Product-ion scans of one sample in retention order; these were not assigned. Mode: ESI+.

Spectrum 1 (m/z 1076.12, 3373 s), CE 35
big peaks, > 40 % at m/z 863.935 1055.005.
mid-size peaks, 10–40 % at m/z 898.921 977.177 1048.193 1057.818 1062.744.
small peaks, ≤ 10 % at m/z 847.858 901.323 1034.920.

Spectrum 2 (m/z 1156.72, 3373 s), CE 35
big peaks, > 40 % at m/z 1133.451.
mid-size peaks, 10–40 % at m/z 716.590 881.834 1051.817.
small peaks, ≤ 10 % at m/z 368.354 437.662 1064.326.

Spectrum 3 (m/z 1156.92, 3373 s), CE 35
big peaks, > 40 % at m/z 897.451 989.180 1100.946 1133.873.
mid-size peaks, 10–40 % at m/z 899.479 989.897 1068.953 1094.678 1142.218 1155.239.

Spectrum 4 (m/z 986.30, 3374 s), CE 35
big peaks, > 40 % at m/z 625.322 764.617 786.445 847.881 853.546 856.107 867.890 937.408 941.676 968.934.

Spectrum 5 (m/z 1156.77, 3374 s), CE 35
big peaks, > 40 % at m/z 627.249 742.530 886.702 1054.165 1116.840 1141.821.
mid-size peaks, 10–40 % at m/z 423.717 928.523 1074.419 1122.624.

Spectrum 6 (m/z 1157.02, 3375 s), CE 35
big peaks, > 40 % at m/z 1037.680 1093.931.
mid-size peaks, 10–40 % at m/z 558.267 936.632 954.536 1051.770 1090.667 1103.835 1105.227 1133.525.

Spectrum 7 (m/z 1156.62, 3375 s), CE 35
big peaks, > 40 % at m/z 1083.362 1115.899.
mid-size peaks, 10–40 % at m/z 731.321 733.255 1120.772.

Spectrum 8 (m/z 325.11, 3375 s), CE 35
big peaks, > 40 % at m/z 268.141 269.179.
mid-size peaks, 10–40 % at m/z 288.961 307.220.
small peaks, ≤ 10 % at m/z 162.957 212.018 251.095 258.811 271.311.

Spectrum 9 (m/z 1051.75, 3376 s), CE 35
big peaks, > 40 % at m/z 1023.546.
mid-size peaks, 10–40 % at m/z 806.512 1033.674 1034.527 1036.769.
small peaks, ≤ 10 % at m/z 502.592.

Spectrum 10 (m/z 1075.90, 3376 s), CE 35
big peaks, > 40 % at m/z 722.088 764.910 1012.570 1057.153 1059.054.
mid-size peaks, 10–40 % at m/z 463.863 498.379 1004.511.

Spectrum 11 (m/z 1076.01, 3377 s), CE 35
big peaks, > 40 % at m/z 580.012 653.424 791.975 810.991 946.347 998.584 1001.401.
mid-size peaks, 10–40 % at m/z 725.632 742.494 999.730.

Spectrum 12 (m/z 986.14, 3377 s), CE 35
big peaks, > 40 % at m/z 940.543 946.874 969.303.
mid-size peaks, 10–40 % at m/z 498.884 711.293 774.702 825.786 905.692 933.787 965.403.

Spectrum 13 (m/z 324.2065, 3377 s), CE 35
big peaks, > 40 % at m/z 268.227.

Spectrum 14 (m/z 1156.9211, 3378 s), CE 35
big peaks, > 40 % at m/z 1120.459.
mid-size peaks, 10–40 % at m/z 694.956 1140.108.
small peaks, ≤ 10 % at m/z 326.394 726.233 783.771.

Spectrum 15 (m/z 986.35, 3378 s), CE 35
big peaks, > 40 % at m/z 719.230 725.537 770.113 856.641 934.228 955.642 964.912 965.928 969.464.
mid-size peaks, 10–40 % at m/z 868.718.

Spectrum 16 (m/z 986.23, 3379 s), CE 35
big peaks, > 40 % at m/z 969.993.
mid-size peaks, 10–40 % at m/z 625.393 672.592 682.399 711.621 754.395 848.865 856.126 858.179 936.630.

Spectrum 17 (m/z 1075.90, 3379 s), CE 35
big peaks, > 40 % at m/z 920.314 1050.670.
mid-size peaks, 10–40 % at m/z 654.885 725.118 919.121 1052.715.

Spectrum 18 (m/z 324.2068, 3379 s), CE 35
big peaks, > 40 % at m/z 268.193.
small peaks, ≤ 10 % at m/z 212.110.

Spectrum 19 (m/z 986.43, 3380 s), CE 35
big peaks, > 40 % at m/z 867.876 942.988 959.481 965.252 969.175 969.897.
mid-size peaks, 10–40 % at m/z 731.265 769.690 872.474 915.012.

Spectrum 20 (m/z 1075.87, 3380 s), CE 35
big peaks, > 40 % at m/z 672.147 712.540 719.558 1056.854.
mid-size peaks, 10–40 % at m/z 918.712 936.274.

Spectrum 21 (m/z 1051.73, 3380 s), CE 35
big peaks, > 40 % at m/z 814.197 1029.270 1033.507.
mid-size peaks, 10–40 % at m/z 449.752 866.964.

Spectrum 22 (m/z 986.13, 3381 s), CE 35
big peaks, > 40 % at m/z 754.528 917.856 941.721 962.825 969.156 970.974.
mid-size peaks, 10–40 % at m/z 653.389 863.513 864.640 963.497.

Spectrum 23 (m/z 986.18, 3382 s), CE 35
big peaks, > 40 % at m/z 791.816 864.025 929.457 965.590 967.691.
mid-size peaks, 10–40 % at m/z 583.706 625.329 864.828 868.476 869.303.

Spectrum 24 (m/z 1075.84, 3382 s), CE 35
big peaks, > 40 % at m/z 891.139 935.344 993.044 1034.849.
mid-size peaks, 10–40 % at m/z 672.561 725.207 898.612 1022.728 1038.939 1047.933.

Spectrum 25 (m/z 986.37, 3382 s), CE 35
big peaks, > 40 % at m/z 791.558 876.670 965.635 968.393 969.505 970.142.
mid-size peaks, 10–40 % at m/z 648.300 771.234 866.443 897.665.

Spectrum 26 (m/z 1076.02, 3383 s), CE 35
big peaks, > 40 % at m/z 681.134 768.245 780.797 863.560 991.617 1031.963.
mid-size peaks, 10–40 % at m/z 319.960 898.834 988.643.

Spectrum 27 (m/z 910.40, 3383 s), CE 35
big peaks, > 40 % at m/z 441.216 825.147.
mid-size peaks, 10–40 % at m/z 535.644.

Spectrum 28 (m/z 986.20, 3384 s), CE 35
big peaks, > 40 % at m/z 967.935 969.498.
mid-size peaks, 10–40 % at m/z 600.263 719.931 786.558 854.671 860.730 900.512 946.491.
small peaks, ≤ 10 % at m/z 699.502.

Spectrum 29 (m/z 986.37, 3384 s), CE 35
big peaks, > 40 % at m/z 941.435 969.348.
mid-size peaks, 10–40 % at m/z 754.792 802.071 864.685 886.927 900.671 944.464 947.862 957.632.

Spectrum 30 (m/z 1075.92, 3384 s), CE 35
big peaks, > 40 % at m/z 942.693 1055.158.
mid-size peaks, 10–40 % at m/z 353.751 742.515.

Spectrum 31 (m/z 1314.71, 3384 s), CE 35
big peaks, > 40 % at m/z 1264.936 1272.562.

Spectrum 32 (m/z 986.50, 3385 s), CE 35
big peaks, > 40 % at m/z 640.334 751.840 856.910 960.909 968.950.
mid-size peaks, 10–40 % at m/z 491.345 748.808 865.602 950.055 965.497.

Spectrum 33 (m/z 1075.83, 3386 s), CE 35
big peaks, > 40 % at m/z 894.632.
mid-size peaks, 10–40 % at m/z 402.367 719.809 825.851 880.046.

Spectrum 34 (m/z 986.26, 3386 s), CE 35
big peaks, > 40 % at m/z 647.682 789.381 946.015 965.831.
mid-size peaks, 10–40 % at m/z 610.350 666.547 864.493 968.649 971.347 973.936.

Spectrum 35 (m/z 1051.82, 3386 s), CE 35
big peaks, > 40 % at m/z 692.770 921.187 962.871 1005.927 1009.276.
mid-size peaks, 10–40 % at m/z 666.656 787.577 800.243 811.727.

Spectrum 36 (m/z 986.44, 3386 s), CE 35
big peaks, > 40 % at m/z 726.204 825.881 853.773 929.706 970.268.
mid-size peaks, 10–40 % at m/z 551.754 780.495 855.883 863.904 942.079.

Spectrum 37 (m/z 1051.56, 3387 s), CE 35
big peaks, > 40 % at m/z 981.742.
mid-size peaks, 10–40 % at m/z 799.437 1033.877.
small peaks, ≤ 10 % at m/z 337.425.

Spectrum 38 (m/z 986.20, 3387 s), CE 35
big peaks, > 40 % at m/z 576.761 808.068 826.019 941.302 945.049 956.803 962.956 964.300 969.551 972.269.

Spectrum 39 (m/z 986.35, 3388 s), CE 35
big peaks, > 40 % at m/z 966.456 969.444.
mid-size peaks, 10–40 % at m/z 682.855 938.161 939.917 942.637 945.732 954.433 956.564 957.609.

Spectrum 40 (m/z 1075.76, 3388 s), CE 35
big peaks, > 40 % at m/z 743.311 943.104 971.704 1055.125.
mid-size peaks, 10–40 % at m/z 609.858 646.859 797.083 922.117 980.505 1039.856.

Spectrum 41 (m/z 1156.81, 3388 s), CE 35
big peaks, > 40 % at m/z 593.647 605.164.

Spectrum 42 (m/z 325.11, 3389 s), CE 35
big peaks, > 40 % at m/z 268.133 269.231.
mid-size peaks, 10–40 % at m/z 289.053.
small peaks, ≤ 10 % at m/z 212.099 213.165 271.054 307.219.

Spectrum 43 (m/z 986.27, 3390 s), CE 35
big peaks, > 40 % at m/z 849.150 947.276 956.780 965.759.
mid-size peaks, 10–40 % at m/z 731.133 899.837 924.960 949.301 964.337 967.139.

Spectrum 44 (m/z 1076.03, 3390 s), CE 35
big peaks, > 40 % at m/z 576.926 754.562 792.753 825.674 900.080 941.173 1023.315 1048.099.
mid-size peaks, 10–40 % at m/z 1006.069 1053.264.

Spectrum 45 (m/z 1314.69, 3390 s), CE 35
big peaks, > 40 % at m/z 1069.386 1078.666 1178.094 1288.645.
mid-size peaks, 10–40 % at m/z 994.744 1004.871 1012.683 1234.825.
small peaks, ≤ 10 % at m/z 1187.496.

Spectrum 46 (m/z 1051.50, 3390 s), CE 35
big peaks, > 40 % at m/z 406.922 1025.135.
mid-size peaks, 10–40 % at m/z 634.550.

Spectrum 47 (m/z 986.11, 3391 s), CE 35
big peaks, > 40 % at m/z 935.828 963.662.
mid-size peaks, 10–40 % at m/z 898.778 943.898 968.099.
small peaks, ≤ 10 % at m/z 535.568 800.483.

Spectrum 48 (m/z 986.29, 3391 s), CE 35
big peaks, > 40 % at m/z 825.826 847.486 968.410 970.350.
mid-size peaks, 10–40 % at m/z 681.347 848.694 880.153 932.388 937.648 965.737.

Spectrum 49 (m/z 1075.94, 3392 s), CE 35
big peaks, > 40 % at m/z 730.233 1029.431 1053.176 1057.684.
mid-size peaks, 10–40 % at m/z 421.150 690.043 742.451 755.991 927.016.

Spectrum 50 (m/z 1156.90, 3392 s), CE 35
big peaks, > 40 % at m/z 944.828 1030.754.
mid-size peaks, 10–40 % at m/z 451.289 549.350.
small peaks, ≤ 10 % at m/z 1076.854.

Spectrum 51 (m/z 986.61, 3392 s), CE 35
big peaks, > 40 % at m/z 587.508 683.082 828.722 941.468 944.562 946.447 965.869 969.055 971.227.
mid-size peaks, 10–40 % at m/z 908.186.

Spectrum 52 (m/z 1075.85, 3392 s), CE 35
big peaks, > 40 % at m/z 632.815 917.616.
mid-size peaks, 10–40 % at m/z 415.561 1006.868.

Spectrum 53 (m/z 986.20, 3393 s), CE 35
big peaks, > 40 % at m/z 883.823 967.715.
mid-size peaks, 10–40 % at m/z 679.137 792.041 796.269 801.609 802.260 942.422.
small peaks, ≤ 10 % at m/z 654.680 967.040.

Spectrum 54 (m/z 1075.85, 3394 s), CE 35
big peaks, > 40 % at m/z 727.993 857.863.
mid-size peaks, 10–40 % at m/z 825.638.

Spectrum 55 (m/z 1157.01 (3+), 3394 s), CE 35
big peaks, > 40 % at m/z 1960.842.
mid-size peaks, 10–40 % at m/z 1778.900 1896.243 1936.154 1944.468 1972.854 1987.552 1990.801 1994.066 1996.952.

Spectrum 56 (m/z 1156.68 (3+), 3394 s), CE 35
big peaks, > 40 % at m/z 1878.104 1892.608 1905.369 1940.827 1945.333 1980.842 1987.533 1992.006.
mid-size peaks, 10–40 % at m/z 1959.312 1995.013.

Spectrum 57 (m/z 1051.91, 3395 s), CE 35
big peaks, > 40 % at m/z 984.381.
mid-size peaks, 10–40 % at m/z 793.046 893.055 1022.095.
small peaks, ≤ 10 % at m/z 533.162.

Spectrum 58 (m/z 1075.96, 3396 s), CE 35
big peaks, > 40 % at m/z 884.109 991.345 1055.048.
mid-size peaks, 10–40 % at m/z 389.013 516.110 742.649 992.466 1034.781.
small peaks, ≤ 10 % at m/z 1036.749.

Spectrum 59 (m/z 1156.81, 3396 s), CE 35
big peaks, > 40 % at m/z 1118.477.
mid-size peaks, 10–40 % at m/z 643.367 685.364.
small peaks, ≤ 10 % at m/z 404.198 593.697 633.417 742.158 881.069 898.873 1119.872.

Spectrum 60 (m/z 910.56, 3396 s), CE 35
big peaks, > 40 % at m/z 832.845 892.424.
mid-size peaks, 10–40 % at m/z 569.868 840.756 893.273 894.089.
small peaks, ≤ 10 % at m/z 683.653 784.544 803.937 899.577.

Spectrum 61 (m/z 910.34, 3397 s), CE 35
big peaks, > 40 % at m/z 862.340 891.640.
mid-size peaks, 10–40 % at m/z 454.377 647.331 804.972 810.774 838.654 870.253 892.404.
small peaks, ≤ 10 % at m/z 882.595.

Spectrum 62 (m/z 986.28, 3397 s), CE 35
big peaks, > 40 % at m/z 956.189 965.549 967.920.
mid-size peaks, 10–40 % at m/z 683.619 731.083 793.928 865.849 936.826 969.839 971.735.

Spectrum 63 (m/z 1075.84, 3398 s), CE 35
big peaks, > 40 % at m/z 324.739 899.032.

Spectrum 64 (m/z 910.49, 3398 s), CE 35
big peaks, > 40 % at m/z 818.699 868.073.
small peaks, ≤ 10 % at m/z 802.705 869.361.

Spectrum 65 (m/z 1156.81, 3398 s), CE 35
big peaks, > 40 % at m/z 653.325 952.227 1042.732 1045.957.
mid-size peaks, 10–40 % at m/z 1054.666.

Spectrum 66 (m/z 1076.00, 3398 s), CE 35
big peaks, > 40 % at m/z 724.954 742.307 897.066 1041.544 1054.988.
mid-size peaks, 10–40 % at m/z 625.412 707.459 787.221 910.023 1034.695.

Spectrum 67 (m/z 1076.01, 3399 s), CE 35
big peaks, > 40 % at m/z 891.249 992.814 1005.206 1037.080 1054.654 1060.439 1061.099.
mid-size peaks, 10–40 % at m/z 527.390 802.429 977.449.

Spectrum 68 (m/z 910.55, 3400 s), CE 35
big peaks, > 40 % at m/z 726.606 730.542 784.297 828.758 844.569 856.547 874.279 879.373.
mid-size peaks, 10–40 % at m/z 845.227 850.424.

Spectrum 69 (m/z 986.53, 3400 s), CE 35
big peaks, > 40 % at m/z 870.296 900.409 965.852 968.852 977.273.
mid-size peaks, 10–40 % at m/z 725.795 754.745 791.847 867.961 937.883.

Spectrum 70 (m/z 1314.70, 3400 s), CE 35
big peaks, > 40 % at m/z 708.694 1139.399 1166.984 1195.759 1223.361 1244.131 1265.149 1288.842 1293.969 1296.170.

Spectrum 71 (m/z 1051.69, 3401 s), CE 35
big peaks, > 40 % at m/z 1037.372.
mid-size peaks, 10–40 % at m/z 861.372.

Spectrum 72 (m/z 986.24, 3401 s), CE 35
big peaks, > 40 % at m/z 881.536 937.331 940.557 964.085 965.967.
mid-size peaks, 10–40 % at m/z 855.878 900.200 918.516 935.187 954.178.

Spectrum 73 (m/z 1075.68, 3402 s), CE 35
big peaks, > 40 % at m/z 610.801 988.883 1033.939 1034.714 1037.169 1045.007.
mid-size peaks, 10–40 % at m/z 659.607 1029.437 1031.548 1040.728.

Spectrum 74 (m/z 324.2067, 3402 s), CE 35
big peaks, > 40 % at m/z 268.166.

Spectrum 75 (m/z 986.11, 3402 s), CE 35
big peaks, > 40 % at m/z 733.828 754.824 792.157 918.418 950.740 964.207 965.458 967.381 970.117.
mid-size peaks, 10–40 % at m/z 957.555.

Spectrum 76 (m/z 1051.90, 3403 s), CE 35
big peaks, > 40 % at m/z 1021.272.
mid-size peaks, 10–40 % at m/z 351.096 384.427 904.469 918.500 1027.147 1040.071.
small peaks, ≤ 10 % at m/z 689.023 711.395 767.722.

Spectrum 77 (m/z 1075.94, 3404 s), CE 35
big peaks, > 40 % at m/z 725.097 786.026.
mid-size peaks, 10–40 % at m/z 783.589 826.529 1026.918.
small peaks, ≤ 10 % at m/z 910.736 1041.902.

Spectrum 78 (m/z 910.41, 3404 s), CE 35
big peaks, > 40 % at m/z 563.884 753.971 838.197 840.153 846.662 878.711 887.399.
mid-size peaks, 10–40 % at m/z 774.372 894.646 895.923.

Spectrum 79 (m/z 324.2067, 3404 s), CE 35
big peaks, > 40 % at m/z 268.155.
small peaks, ≤ 10 % at m/z 212.100.

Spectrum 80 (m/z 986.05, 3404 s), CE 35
big peaks, > 40 % at m/z 576.378 683.132 771.952 846.727 897.442 940.516 966.151 970.949 972.648.
mid-size peaks, 10–40 % at m/z 548.547.

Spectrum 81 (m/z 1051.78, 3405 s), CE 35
big peaks, > 40 % at m/z 747.632.

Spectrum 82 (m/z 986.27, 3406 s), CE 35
big peaks, > 40 % at m/z 725.936 870.392 959.380 963.892 965.846.
mid-size peaks, 10–40 % at m/z 694.319 785.815 849.365 860.192 939.860.

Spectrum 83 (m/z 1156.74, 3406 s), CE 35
big peaks, > 40 % at m/z 1025.445 1133.420 1134.967.
mid-size peaks, 10–40 % at m/z 737.204 859.223 898.611 1136.134.
small peaks, ≤ 10 % at m/z 963.211.

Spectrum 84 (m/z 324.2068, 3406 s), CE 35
big peaks, > 40 % at m/z 268.128.
small peaks, ≤ 10 % at m/z 212.075.

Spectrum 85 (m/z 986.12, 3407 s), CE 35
big peaks, > 40 % at m/z 742.665 861.670 941.743 965.608 969.373.
mid-size peaks, 10–40 % at m/z 528.407 611.009 725.146 865.972 944.647.

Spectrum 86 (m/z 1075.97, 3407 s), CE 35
big peaks, > 40 % at m/z 608.616 743.599 786.316 944.787.
mid-size peaks, 10–40 % at m/z 439.443 527.828 754.829 820.226 851.728 979.679.

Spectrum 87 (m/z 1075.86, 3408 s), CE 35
big peaks, > 40 % at m/z 653.592 792.304.
mid-size peaks, 10–40 % at m/z 1047.768.

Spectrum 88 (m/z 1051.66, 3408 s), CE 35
big peaks, > 40 % at m/z 743.136 871.656 898.843 930.985 939.702 1034.654 1036.124.
mid-size peaks, 10–40 % at m/z 522.611 926.407.

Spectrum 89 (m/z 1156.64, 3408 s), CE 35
big peaks, > 40 % at m/z 810.589 1025.541 1037.884 1070.436 1133.629.
mid-size peaks, 10–40 % at m/z 813.181 899.459 953.385 990.504 1046.249.

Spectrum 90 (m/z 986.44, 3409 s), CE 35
big peaks, > 40 % at m/z 792.376 965.821 969.132.
mid-size peaks, 10–40 % at m/z 544.476 633.201 731.188 736.289 897.064 927.046 963.563.

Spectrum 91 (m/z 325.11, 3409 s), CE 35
big peaks, > 40 % at m/z 268.146 269.201.
mid-size peaks, 10–40 % at m/z 288.919 307.099.
small peaks, ≤ 10 % at m/z 212.099 213.179 271.058.

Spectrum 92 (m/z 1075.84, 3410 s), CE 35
big peaks, > 40 % at m/z 786.131 792.154 945.702 1018.168 1032.491.
mid-size peaks, 10–40 % at m/z 547.869 742.585 751.162 774.808 979.838.

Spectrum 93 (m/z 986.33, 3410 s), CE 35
big peaks, > 40 % at m/z 879.350 948.881 968.038.
mid-size peaks, 10–40 % at m/z 559.368 826.958 899.624 927.594 937.602 955.041 965.902.

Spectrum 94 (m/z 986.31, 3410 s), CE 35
big peaks, > 40 % at m/z 867.762 956.954 969.727.
mid-size peaks, 10–40 % at m/z 577.166 743.408 769.591 917.577 959.262 961.012 965.791.

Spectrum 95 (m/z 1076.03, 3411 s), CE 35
big peaks, > 40 % at m/z 792.330 857.899 942.675 986.143 1038.134.
mid-size peaks, 10–40 % at m/z 576.948 897.165 949.692 984.654 1035.300.

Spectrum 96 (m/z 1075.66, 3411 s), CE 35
big peaks, > 40 % at m/z 791.712 898.635 965.940 1021.967 1031.493.
mid-size peaks, 10–40 % at m/z 341.381 847.938 1039.238.

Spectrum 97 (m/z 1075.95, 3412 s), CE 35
big peaks, > 40 % at m/z 1023.639 1051.178 1054.550.
mid-size peaks, 10–40 % at m/z 653.312 682.984 692.337 774.621 859.593 931.203 999.846.

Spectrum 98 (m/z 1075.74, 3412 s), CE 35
big peaks, > 40 % at m/z 632.906 1036.830 1053.827.
mid-size peaks, 10–40 % at m/z 328.929 667.003 801.525 904.002 992.880 1032.831 1064.231.

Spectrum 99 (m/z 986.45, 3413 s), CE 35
big peaks, > 40 % at m/z 565.984 868.336 870.539 878.972 936.877 971.354.
mid-size peaks, 10–40 % at m/z 654.273 792.317 914.467 929.349.

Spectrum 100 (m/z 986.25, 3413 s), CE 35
big peaks, > 40 % at m/z 865.049 936.557 940.514 941.917 956.177 957.134 959.423 963.165 969.333 969.953.

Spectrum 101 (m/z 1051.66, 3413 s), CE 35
big peaks, > 40 % at m/z 978.010.
mid-size peaks, 10–40 % at m/z 732.099 931.015.
small peaks, ≤ 10 % at m/z 1038.427.

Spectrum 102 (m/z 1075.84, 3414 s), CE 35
big peaks, > 40 % at m/z 547.927 743.599 819.360 982.052 1011.989 1048.309.
mid-size peaks, 10–40 % at m/z 367.888 485.801 947.891.

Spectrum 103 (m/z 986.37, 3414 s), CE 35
big peaks, > 40 % at m/z 965.789 968.309 969.347.
mid-size peaks, 10–40 % at m/z 576.382 725.482 870.606 926.059 941.895 957.711 967.564.

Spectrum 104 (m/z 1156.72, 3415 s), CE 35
big peaks, > 40 % at m/z 690.559.
mid-size peaks, 10–40 % at m/z 480.654 500.953 678.299 1113.891.

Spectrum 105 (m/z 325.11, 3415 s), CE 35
big peaks, > 40 % at m/z 269.312.
mid-size peaks, 10–40 % at m/z 268.105 288.876 307.106.
small peaks, ≤ 10 % at m/z 127.020 213.141 226.281 241.184 271.171.

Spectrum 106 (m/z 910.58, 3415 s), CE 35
big peaks, > 40 % at m/z 888.810 890.620.
mid-size peaks, 10–40 % at m/z 703.447 742.677 759.612 773.721 785.173 872.849.
small peaks, ≤ 10 % at m/z 774.972.

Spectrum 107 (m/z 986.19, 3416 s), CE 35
big peaks, > 40 % at m/z 968.154 969.468.
mid-size peaks, 10–40 % at m/z 726.044 743.613 873.172 877.681 882.136 897.734 931.462 959.171.

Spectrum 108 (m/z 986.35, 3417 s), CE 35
big peaks, > 40 % at m/z 944.790 963.866 969.137.
mid-size peaks, 10–40 % at m/z 743.465 800.957 847.248 870.169 918.589 966.190 972.187.

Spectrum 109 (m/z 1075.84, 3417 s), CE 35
big peaks, > 40 % at m/z 887.433 940.531 1057.342.
mid-size peaks, 10–40 % at m/z 1065.360.

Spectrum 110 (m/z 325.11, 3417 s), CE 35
big peaks, > 40 % at m/z 268.154 269.178.
mid-size peaks, 10–40 % at m/z 288.808 307.343.
small peaks, ≤ 10 % at m/z 144.959 154.900 162.964 205.207 212.137 271.213.

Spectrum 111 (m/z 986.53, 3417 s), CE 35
big peaks, > 40 % at m/z 965.811 966.885 972.646.
mid-size peaks, 10–40 % at m/z 576.908 633.418 680.633 792.347 882.202 955.934 969.557.

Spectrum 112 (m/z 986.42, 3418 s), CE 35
big peaks, > 40 % at m/z 965.859 968.600.
mid-size peaks, 10–40 % at m/z 725.268 865.620 898.569 900.582 941.983 957.806.
small peaks, ≤ 10 % at m/z 654.727 943.138.

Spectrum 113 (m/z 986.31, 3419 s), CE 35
big peaks, > 40 % at m/z 931.909 965.552 967.853 969.047.
mid-size peaks, 10–40 % at m/z 825.920 840.402 864.376 881.816 884.175 962.884.

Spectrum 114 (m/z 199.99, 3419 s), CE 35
big peaks, > 40 % at m/z 158.840.
small peaks, ≤ 10 % at m/z 182.204.

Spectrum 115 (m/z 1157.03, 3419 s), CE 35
big peaks, > 40 % at m/z 924.651 983.460 1054.338 1092.887 1122.863 1139.740.
mid-size peaks, 10–40 % at m/z 570.375 1095.051 1137.304 1141.051.

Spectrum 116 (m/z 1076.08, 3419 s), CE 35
big peaks, > 40 % at m/z 792.329 826.248.
mid-size peaks, 10–40 % at m/z 290.053 731.292 743.269 754.047 781.323 937.420 971.078 980.224.

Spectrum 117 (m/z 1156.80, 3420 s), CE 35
big peaks, > 40 % at m/z 311.360 730.393.
mid-size peaks, 10–40 % at m/z 686.200 791.367.

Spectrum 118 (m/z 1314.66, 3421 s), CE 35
big peaks, > 40 % at m/z 1218.153 1279.456.
mid-size peaks, 10–40 % at m/z 837.611 838.728 1064.765 1083.634 1151.840 1198.918 1219.606.
small peaks, ≤ 10 % at m/z 592.347.

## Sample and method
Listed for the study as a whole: food metagenome, blank sample
Acquired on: LTQ-FT (Thermo Fisher Scientific)
Sample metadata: organism: food metagenome; food: Liquid milk
Dataset: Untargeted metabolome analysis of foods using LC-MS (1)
